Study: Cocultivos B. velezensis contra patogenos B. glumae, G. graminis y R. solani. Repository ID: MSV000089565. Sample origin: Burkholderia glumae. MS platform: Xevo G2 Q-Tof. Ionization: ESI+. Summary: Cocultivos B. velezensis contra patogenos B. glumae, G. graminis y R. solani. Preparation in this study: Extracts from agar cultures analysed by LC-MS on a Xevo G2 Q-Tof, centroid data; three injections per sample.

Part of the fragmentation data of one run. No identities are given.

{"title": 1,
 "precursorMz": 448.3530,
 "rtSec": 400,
 "peaks": [[77.0416, 5], [91.0584, 2], [95.0914, 2], [105.0681, 3], [106.0700, 14], [108.0844, 15], [109.0854, 3], [118.0671, 3], [119.0896, 2], [124.0798, 18], [125.0836, 3], [134.0627, 26], [135.0671, 2], [136.0808, 100], [137.0840, 12], [145.0962, 3], [148.0789, 4], [150.0586, 15], [152.0742, 49], [153.0802, 2], [154.0922, 3], [159.1194, 3], [174.1003, 3], [208.1019, 3], [412.3447, 2], [430.3438, 22], [431.3443, 7], [432.2936, 8]]}

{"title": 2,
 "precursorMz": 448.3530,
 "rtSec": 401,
 "peaks": [[81.0714, 6], [91.0577, 3], [106.0692, 21], [107.0916, 4], [108.0838, 15], [117.0596, 5], [118.0697, 5], [119.0889, 3], [123.0690, 6], [124.0800, 20], [134.0636, 34], [135.0671, 5], [135.1223, 3], [136.0792, 100], [137.0835, 5], [144.0885, 5], [145.0993, 8], [147.1226, 4], [148.0788, 4], [150.0597, 24], [151.0612, 4], [152.0753, 48], [153.0791, 5], [174.0947, 4], [188.1127, 7], [430.3403, 15], [431.3421, 7], [432.3066, 5]]}

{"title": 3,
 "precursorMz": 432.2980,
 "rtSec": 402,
 "peaks": [[105.0677, 19], [106.0692, 68], [118.0686, 11], [119.0879, 34], [122.0602, 14], [133.1086, 11], [134.0664, 100], [135.0614, 10], [135.0835, 10], [145.0949, 29], [145.1100, 15], [147.0989, 16], [148.0823, 19], [150.0610, 48], [154.0735, 11], [156.0872, 9], [158.0963, 19], [159.1068, 25], [172.0860, 14], [172.1224, 10], [173.1234, 12], [174.1478, 21], [187.1039, 10], [192.0946, 20], [213.1272, 10], [227.1781, 10], [322.1854, 9], [432.3008, 16]]}

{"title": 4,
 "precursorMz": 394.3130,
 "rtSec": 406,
 "peaks": [[81.0482, 34], [95.0651, 4], [107.0887, 4], [135.0805, 4], [138.0711, 100], [139.0739, 10], [156.0822, 8]]}

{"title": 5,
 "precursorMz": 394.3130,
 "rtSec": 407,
 "peaks": [[81.0485, 21], [82.0512, 3], [95.0647, 5], [138.0705, 100], [139.0711, 10], [156.0785, 10]]}

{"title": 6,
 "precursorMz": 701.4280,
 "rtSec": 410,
 "peaks": [[111.0506, 3], [115.0895, 3], [169.0534, 18], [189.0626, 3], [245.1345, 4], [267.2036, 25], [309.2811, 11], [310.2760, 3], [315.1130, 81], [316.1104, 7], [318.0988, 7], [333.1218, 16], [387.3439, 3], [395.2626, 3], [409.3029, 100], [410.2935, 14], [410.3160, 8], [411.3114, 5], [439.1799, 4], [451.3221, 5], [461.9582, 5], [471.3251, 5], [531.3044, 6], [555.3654, 51], [556.3754, 17], [559.3339, 14], [560.3175, 6], [585.2905, 3]]}

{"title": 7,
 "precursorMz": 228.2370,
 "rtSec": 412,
 "peaks": [[102.0954, 18], [116.1103, 37], [117.1156, 5], [124.0913, 6], [130.1322, 6], [132.9069, 6], [141.0745, 8], [144.1437, 5], [149.0988, 5], [150.9201, 5], [159.1006, 6], [181.0822, 6], [228.2374, 100]]}

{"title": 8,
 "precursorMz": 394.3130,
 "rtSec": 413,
 "peaks": [[81.0478, 21], [95.0651, 3], [138.0705, 100], [139.0742, 10], [156.0820, 8]]}

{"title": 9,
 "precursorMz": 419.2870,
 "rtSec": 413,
 "peaks": [[83.0147, 4], [91.0576, 100], [92.0630, 5], [112.0529, 2], [138.0722, 6], [139.1051, 2], [142.0666, 2], [184.9540, 9], [202.9663, 2], [256.0201, 7], [362.2059, 3], [380.0581, 3], [419.2843, 66]]}

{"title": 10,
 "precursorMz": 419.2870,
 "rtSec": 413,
 "peaks": [[91.0578, 100], [92.0603, 7], [121.0160, 6], [138.0728, 7], [142.0673, 3], [171.0681, 3], [184.9529, 19], [185.9576, 3], [256.0232, 3], [258.0253, 3], [293.1404, 7], [294.1417, 3], [376.3256, 2], [381.0602, 3], [419.2854, 80]]}

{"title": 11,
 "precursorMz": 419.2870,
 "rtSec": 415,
 "peaks": [[65.0374, 2], [81.0469, 2], [91.0578, 87], [92.0611, 4], [98.0506, 2], [138.0703, 2], [184.9474, 2], [184.9578, 6], [202.9646, 2], [256.0254, 5], [293.1370, 3], [294.1552, 3], [333.1727, 5], [380.0609, 4], [419.2886, 100]]}

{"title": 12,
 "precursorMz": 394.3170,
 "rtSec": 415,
 "peaks": [[81.0487, 18], [84.0830, 7], [95.0657, 3], [96.0847, 6], [98.1008, 7], [121.9177, 2], [138.0705, 100], [139.0696, 5], [140.1483, 63], [146.0079, 5], [156.0821, 4], [234.0497, 11]]}

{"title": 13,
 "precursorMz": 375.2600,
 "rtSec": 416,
 "peaks": [[83.0974, 3], [84.0893, 3], [100.0842, 4], [105.0734, 4], [107.0896, 4], [121.0333, 3], [136.0838, 4], [145.0312, 8], [149.0268, 14], [160.0564, 5], [185.1031, 4], [276.1255, 4], [336.8691, 4], [375.2576, 100]]}

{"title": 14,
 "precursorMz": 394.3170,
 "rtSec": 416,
 "peaks": [[81.0481, 16], [84.0824, 6], [95.0621, 4], [96.0834, 6], [98.1006, 12], [121.0702, 3], [121.9183, 3], [138.0711, 68], [139.0733, 2], [140.1482, 100], [141.1505, 5], [146.0093, 5], [150.9559, 4], [156.0840, 5], [164.0199, 4], [172.1148, 2], [177.9787, 5], [234.0457, 9]]}

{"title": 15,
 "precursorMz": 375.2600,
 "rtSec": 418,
 "peaks": [[77.0420, 3], [88.0265, 2], [94.0883, 2], [95.0486, 4], [98.0373, 5], [103.0604, 2], [112.0563, 4], [116.0477, 14], [127.0410, 2], [138.0688, 3], [143.0741, 3], [169.9967, 2], [185.1001, 2], [187.0785, 4], [202.0312, 2], [249.1122, 12], [250.2258, 2], [253.8724, 2], [261.2696, 3], [289.1548, 17], [336.1771, 2], [347.2448, 2], [359.3146, 2], [375.2599, 100]]}

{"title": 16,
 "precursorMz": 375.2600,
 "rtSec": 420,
 "peaks": [[157.0634, 1], [158.0722, 1], [170.1015, 1], [184.0813, 6], [184.1151, 1], [185.0994, 2], [248.1111, 2], [249.1134, 11], [250.1218, 2], [251.8778, 3], [252.8427, 1], [256.9647, 1], [271.0843, 1], [273.8721, 1], [312.3061, 1], [373.3686, 1], [375.2554, 100]]}

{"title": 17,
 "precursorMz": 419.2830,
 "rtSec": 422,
 "peaks": [[91.0589, 5], [108.0852, 6], [118.0741, 5], [125.0843, 3], [127.0372, 3], [133.1032, 3], [138.0709, 15], [144.0869, 2], [155.0721, 4], [171.0741, 2], [184.9518, 2], [222.0331, 2], [261.1678, 2], [293.1405, 11], [333.1879, 2], [337.8814, 2], [374.3084, 2], [375.0430, 3], [375.3177, 5], [376.3333, 3], [379.7180, 3], [419.2862, 100]]}

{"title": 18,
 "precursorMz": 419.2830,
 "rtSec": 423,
 "peaks": [[68.0515, 2], [81.0485, 2], [91.0594, 2], [108.0858, 4], [127.0796, 2], [132.0932, 3], [136.0236, 3], [136.0838, 19], [138.0716, 2], [138.1308, 2], [139.0783, 2], [147.9914, 2], [155.0770, 4], [171.0737, 4], [199.1010, 2], [200.1155, 2], [235.1691, 2], [239.9564, 3], [266.1341, 4], [292.1329, 2], [293.1392, 20], [308.2458, 2], [316.8807, 6], [324.3412, 3], [336.8848, 2], [374.3149, 2], [376.3241, 2], [419.2859, 100]]}

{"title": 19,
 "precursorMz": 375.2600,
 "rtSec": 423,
 "peaks": [[98.1241, 6], [184.1162, 5], [199.9830, 5], [204.1408, 5], [249.1157, 4], [249.1489, 7], [290.1581, 11], [333.2427, 8], [335.1777, 5], [375.2587, 100]]}

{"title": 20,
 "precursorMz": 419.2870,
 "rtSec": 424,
 "peaks": [[89.0663, 3], [111.0502, 2], [121.0779, 2], [136.0864, 5], [136.1398, 3], [138.0722, 11], [139.0716, 2], [142.0800, 2], [144.9631, 2], [149.0648, 5], [154.0966, 3], [202.0778, 2], [231.0462, 2], [232.7767, 2], [292.1489, 3], [293.1424, 19], [294.1532, 2], [310.2299, 2], [330.8469, 2], [334.1942, 2], [348.1940, 2], [376.3259, 2], [386.1988, 2], [403.2760, 9], [419.2851, 100]]}

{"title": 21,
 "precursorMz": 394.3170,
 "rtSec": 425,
 "peaks": [[81.0484, 26], [82.0487, 3], [95.0635, 5], [138.0706, 100], [139.0717, 17], [156.0821, 4]]}

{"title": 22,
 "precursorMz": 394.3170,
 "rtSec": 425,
 "peaks": [[81.0481, 31], [82.0494, 2], [95.0636, 5], [138.0706, 100], [139.0724, 17], [156.0812, 6], [394.3160, 2]]}

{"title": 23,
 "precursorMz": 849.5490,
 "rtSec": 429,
 "peaks": [[136.0573, 4], [138.0698, 4], [199.9930, 46], [201.9933, 8], [218.0039, 7], [337.0551, 100], [338.0538, 6], [339.0507, 22], [456.2369, 8], [457.2452, 3], [458.2392, 2], [593.3086, 8], [595.3044, 2]]}

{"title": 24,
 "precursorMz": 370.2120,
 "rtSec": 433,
 "peaks": [[93.0363, 3], [121.0319, 17], [121.0685, 4], [149.0284, 100], [150.0325, 11], [154.0733, 5], [165.0770, 2], [166.0716, 2], [167.0558, 2], [183.0722, 4], [184.0773, 3], [185.0572, 3], [196.0872, 2], [197.0736, 5], [198.0594, 3], [210.0552, 4], [211.0678, 8], [212.0787, 19], [213.0791, 2], [238.0569, 23], [239.0649, 5], [240.0741, 19], [241.0689, 2], [248.0717, 3], [268.1058, 3], [287.8575, 5]]}

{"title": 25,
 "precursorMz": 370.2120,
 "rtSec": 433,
 "peaks": [[93.0360, 3], [121.0251, 10], [121.0350, 6], [136.0462, 2], [149.0278, 100], [150.0256, 9], [154.0698, 2], [183.0733, 5], [184.0783, 6], [195.0584, 2], [198.0568, 3], [211.0695, 5], [212.0752, 25], [212.2017, 2], [213.0792, 3], [213.9679, 4], [222.0667, 3], [223.0417, 5], [238.0562, 23], [239.0597, 6], [240.0675, 22], [241.0736, 4], [250.0915, 2], [268.1009, 4]]}

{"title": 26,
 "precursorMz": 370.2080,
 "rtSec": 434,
 "peaks": [[93.0414, 3], [121.0185, 3], [121.0321, 16], [128.0667, 3], [129.0779, 3], [138.0960, 2], [149.0288, 100], [150.0284, 4], [150.0408, 8], [153.0728, 8], [162.0266, 3], [183.0735, 7], [184.0729, 5], [198.0600, 6], [209.2688, 4], [210.0482, 3], [211.0682, 14], [212.0749, 14], [222.0604, 6], [224.0796, 3], [238.0545, 34], [239.0624, 9], [240.0732, 11], [240.2342, 3], [241.0846, 3], [242.0636, 3], [251.0894, 4], [268.1081, 6]]}

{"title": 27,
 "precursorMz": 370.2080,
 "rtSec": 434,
 "peaks": [[77.0791, 3], [80.0532, 2], [93.0383, 3], [95.0903, 4], [110.0611, 3], [121.0343, 8], [136.0441, 2], [149.0281, 100], [150.0339, 6], [155.8805, 2], [167.0523, 3], [183.0772, 6], [186.0800, 4], [204.0880, 3], [210.0564, 4], [211.0694, 4], [212.0745, 12], [213.0782, 3], [222.0572, 3], [222.0890, 3], [238.0544, 10], [239.0609, 3], [240.0702, 13], [250.0940, 4]]}

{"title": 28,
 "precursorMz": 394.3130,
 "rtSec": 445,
 "peaks": [[54.0381, 3], [81.0473, 21], [82.0483, 2], [95.0630, 8], [138.0703, 100], [139.0768, 4], [153.1347, 3], [156.0822, 5]]}

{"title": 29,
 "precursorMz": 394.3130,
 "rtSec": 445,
 "peaks": [[81.0490, 29], [82.0468, 5], [95.0667, 4], [130.0676, 9], [138.0714, 100], [142.0684, 2], [156.0829, 7], [158.0858, 6], [159.0935, 3], [161.0920, 2], [179.1094, 2], [189.1697, 3]]}

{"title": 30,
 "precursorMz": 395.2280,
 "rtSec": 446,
 "peaks": [[81.0483, 29], [95.0633, 3], [130.0695, 12], [133.1037, 3], [138.0716, 100], [139.0729, 6], [139.1425, 3], [140.0733, 2], [143.0727, 3], [156.0819, 4], [159.1005, 3], [177.1302, 4], [191.1086, 3], [325.8745, 2], [350.1152, 3], [395.2256, 20]]}

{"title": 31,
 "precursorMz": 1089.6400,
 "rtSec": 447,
 "peaks": [[214.1259, 1], [639.3606, 1], [1089.6339, 100]]}

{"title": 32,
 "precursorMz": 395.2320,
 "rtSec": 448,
 "peaks": [[67.0602, 4], [81.0462, 27], [93.0746, 4], [95.0883, 9], [98.0998, 7], [105.0357, 4], [111.0441, 7], [119.0901, 5], [121.1021, 4], [129.0681, 4], [130.0714, 28], [134.1125, 4], [135.0843, 5], [137.1038, 4], [138.0707, 100], [138.1083, 5], [138.1690, 7], [139.0793, 4], [156.0822, 6], [157.0822, 6], [159.1008, 24], [175.0768, 7], [177.1289, 12], [179.1396, 5], [191.1096, 30], [227.0626, 4], [365.0862, 4], [395.2266, 30]]}

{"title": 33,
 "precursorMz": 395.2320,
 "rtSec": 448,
 "peaks": [[81.0468, 27], [93.0728, 3], [95.0621, 6], [95.0890, 5], [109.1030, 3], [116.0718, 3], [122.0726, 3], [128.1115, 3], [130.0720, 7], [131.0675, 4], [137.0996, 11], [138.0697, 100], [139.0736, 14], [148.0540, 3], [156.0924, 7], [158.0882, 3], [159.1200, 3], [160.0975, 6], [161.0264, 3], [172.1343, 3], [175.0840, 5], [177.1315, 5], [177.1503, 7], [191.1106, 16], [192.1575, 3], [195.9887, 5], [231.1603, 3], [395.2289, 19]]}

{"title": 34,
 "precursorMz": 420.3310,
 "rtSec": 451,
 "peaks": [[81.0483, 23], [95.0640, 5], [138.0706, 100], [139.0728, 13], [156.0806, 5], [420.3315, 3]]}

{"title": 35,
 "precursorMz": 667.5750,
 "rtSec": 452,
 "peaks": [[70.0684, 9], [97.0791, 2], [99.0663, 2], [115.0903, 100], [116.0746, 14], [116.0946, 7], [133.1016, 3], [159.0799, 3], [237.2295, 2], [333.2970, 6], [351.3082, 7], [352.2947, 22], [353.2993, 4], [369.3199, 5], [370.3133, 2]]}

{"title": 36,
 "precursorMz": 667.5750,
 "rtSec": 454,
 "peaks": [[70.0681, 11], [97.0798, 3], [115.0904, 100], [116.0751, 16], [116.0936, 3], [133.1018, 3], [237.2278, 3], [305.3039, 3], [333.2976, 6], [351.3075, 10], [352.2938, 22], [353.2952, 4], [369.3208, 3]]}

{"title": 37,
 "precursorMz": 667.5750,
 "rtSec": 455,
 "peaks": [[70.0686, 13], [97.0788, 4], [113.0746, 2], [115.0906, 100], [116.0753, 19], [116.0952, 4], [133.1024, 2], [237.2280, 3], [305.3027, 4], [333.2979, 9], [351.3085, 11], [352.2945, 25], [353.2964, 4], [369.3193, 4]]}

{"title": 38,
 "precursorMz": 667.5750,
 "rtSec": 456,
 "peaks": [[70.0684, 14], [97.0784, 3], [115.0905, 100], [116.0758, 21], [116.0955, 3], [133.1017, 3], [159.0816, 2], [237.2298, 3], [305.3028, 3], [333.2983, 8], [334.2987, 2], [351.3090, 14], [352.2949, 25], [353.2970, 4], [369.3196, 5]]}

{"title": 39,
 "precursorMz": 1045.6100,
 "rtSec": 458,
 "peaks": [[243.1322, 1], [287.1449, 1], [331.1877, 1], [375.2063, 1], [507.2808, 1], [595.3426, 1], [611.3370, 1], [1045.6050, 100]]}

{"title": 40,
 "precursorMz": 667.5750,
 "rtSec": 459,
 "peaks": [[70.0683, 13], [97.0802, 4], [115.0903, 100], [116.0753, 18], [116.0939, 3], [133.1005, 3], [159.0819, 2], [237.2269, 2], [305.3019, 3], [333.2969, 9], [351.3077, 12], [352.2933, 23], [353.2939, 4], [369.3195, 3]]}

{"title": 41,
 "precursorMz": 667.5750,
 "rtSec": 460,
 "peaks": [[70.0682, 12], [97.0791, 3], [115.0903, 100], [116.0748, 19], [116.0948, 4], [133.1026, 2], [159.0831, 3], [237.2253, 2], [305.3055, 3], [333.2980, 7], [351.3076, 12], [352.2946, 20], [353.2961, 3], [369.3170, 4]]}

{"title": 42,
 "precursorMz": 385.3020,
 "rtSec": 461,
 "peaks": [[79.0545, 3], [83.0495, 3], [84.0459, 3], [93.0687, 10], [112.0793, 4], [115.0818, 9], [124.1002, 4], [132.0842, 4], [159.0687, 3], [171.1088, 10], [179.1419, 7], [204.1889, 4], [214.1633, 4], [244.9145, 19], [256.1870, 4], [269.8331, 7], [282.8835, 3], [284.2204, 4], [287.8571, 3], [290.2513, 4], [385.2997, 100]]}

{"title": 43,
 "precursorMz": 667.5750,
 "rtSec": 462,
 "peaks": [[70.0692, 12], [97.0791, 3], [113.0749, 2], [115.0906, 100], [116.0751, 17], [116.0938, 4], [133.1021, 3], [159.0836, 2], [237.2268, 3], [305.3031, 2], [333.2976, 8], [351.3075, 13], [352.2946, 21], [353.2933, 3], [369.3232, 4]]}

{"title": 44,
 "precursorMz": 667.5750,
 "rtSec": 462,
 "peaks": [[70.0687, 11], [115.0906, 100], [116.0748, 19], [116.0933, 4], [133.1008, 3], [237.2256, 3], [305.3036, 2], [333.2973, 8], [351.3082, 11], [352.2954, 18], [353.2975, 3]]}

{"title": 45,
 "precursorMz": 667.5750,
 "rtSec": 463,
 "peaks": [[70.0686, 12], [97.0788, 4], [113.0742, 2], [115.0904, 100], [116.0741, 16], [116.0936, 3], [133.1029, 2], [159.0815, 3], [237.2285, 2], [306.2798, 2], [333.2959, 7], [351.3105, 10], [352.2947, 17], [353.2946, 3], [369.3208, 3]]}

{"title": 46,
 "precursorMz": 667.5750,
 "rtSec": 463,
 "peaks": [[70.0680, 14], [97.0810, 3], [115.0904, 100], [116.0746, 17], [121.1037, 2], [133.1013, 2], [305.2998, 2], [333.2983, 8], [351.3088, 10], [352.2983, 20], [353.2929, 3], [369.3175, 2]]}

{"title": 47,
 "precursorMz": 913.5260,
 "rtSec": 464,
 "peaks": [[127.0377, 1], [155.0726, 1], [171.0661, 1], [183.1049, 1], [184.1122, 1], [186.0929, 1], [199.1001, 1], [200.1068, 1], [214.1203, 1], [215.0958, 1], [243.1264, 1], [271.1584, 1], [287.1533, 2], [331.1786, 1], [375.2070, 2], [391.1994, 1], [463.2615, 2], [464.2613, 1], [479.2562, 1], [913.5245, 100]]}

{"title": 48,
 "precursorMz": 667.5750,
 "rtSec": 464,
 "peaks": [[70.0683, 11], [97.0785, 3], [113.0749, 2], [115.0904, 100], [116.0764, 16], [116.0955, 3], [133.1024, 3], [141.0711, 2], [236.2435, 2], [237.2271, 5], [305.3037, 5], [306.2953, 2], [333.2964, 9], [351.3034, 14], [352.2940, 18], [353.2971, 5], [369.3209, 6]]}

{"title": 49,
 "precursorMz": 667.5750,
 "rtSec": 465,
 "peaks": [[70.0692, 8], [95.0897, 4], [97.0809, 2], [115.0904, 100], [116.0749, 14], [116.0923, 3], [133.0989, 3], [237.2354, 2], [333.3012, 9], [351.3068, 11], [352.2939, 22], [369.3186, 4]]}

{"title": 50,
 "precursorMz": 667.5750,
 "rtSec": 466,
 "peaks": [[70.0684, 13], [97.0807, 4], [98.0641, 2], [113.0714, 3], [115.0909, 100], [116.0746, 13], [116.0951, 3], [159.0861, 2], [305.3014, 3], [333.2955, 6], [334.3078, 2], [351.3098, 8], [352.2951, 22], [369.3226, 5]]}

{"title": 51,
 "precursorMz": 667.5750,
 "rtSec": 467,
 "peaks": [[70.0681, 12], [97.0798, 5], [98.0622, 2], [113.0748, 2], [114.0584, 2], [115.0903, 100], [116.0741, 20], [116.0935, 4], [135.1229, 4], [159.0798, 3], [237.2293, 6], [306.2925, 2], [333.2987, 5], [334.2986, 2], [351.3080, 14], [352.2970, 22], [369.3199, 4]]}
